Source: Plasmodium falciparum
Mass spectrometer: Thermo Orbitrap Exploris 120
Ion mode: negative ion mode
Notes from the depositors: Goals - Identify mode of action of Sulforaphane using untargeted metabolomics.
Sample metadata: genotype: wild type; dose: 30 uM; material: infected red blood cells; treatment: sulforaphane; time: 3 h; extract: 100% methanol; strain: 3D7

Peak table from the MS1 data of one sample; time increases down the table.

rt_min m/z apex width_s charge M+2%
18.22 742.507 4.6e5 14 - -
18.22 691.458 3.9e5 16 1 -
18.22 844.559 2.7e5 17 - -
18.22 206.163 2.3e5 23 - -
18.22 307.222 2.3e5 13 - -
18.22 206.870 1.8e5 22 - -
18.22 719.490 1.7e5 15 - -
18.22 812.543 1.1e5 6 - -
18.22 571.388 8.4e4 6 - -
18.24 125.899 4.4e5 14 - -
18.24 293.207 4.2e5 11 - -
18.24 742.540 3.5e5 27 - -
18.24 903.665 3.5e5 19 1 -
18.24 203.834 3.1e5 12 - -
18.24 279.188 2.5e5 10 - -
18.24 227.168 2.4e5 9 - -
18.24 325.185 2.0e5 16 - -
18.24 673.482 1.4e5 12 - -
18.24 771.533 1.2e5 6 - -
18.24 268.167 1.1e5 15 - -
18.24 116.072 9.9e4 17 - -
18.24 420.728 8.7e4 6 - -
18.25 705.473 1.8e5 16 - -
18.25 467.324 1.4e5 10 - -
18.25 626.422 1.4e5 5 - -
18.25 499.204 1.2e5 11 - -
18.25 571.368 1.1e5 5 - -
18.25 519.363 1.1e5 12 - -
18.25 585.383 1.0e5 7 - -
18.25 790.552 9.5e4 8 - -
18.27 720.503 1.4e5 7 - -
18.27 295.803 9.8e4 16 - -
18.28 125.900 6.1e5 33 - -
18.28 227.794 1.4e5 24 - -
18.28 313.239 1.0e5 8 - -
18.28 482.831 8.4e4 6 - -
18.30 795.559 1.4e5 43 - -
18.30 115.933 1.2e5 9 - -
18.30 93.021 9.1e4 5 - -
18.31 127.897 2.2e5 31 - -
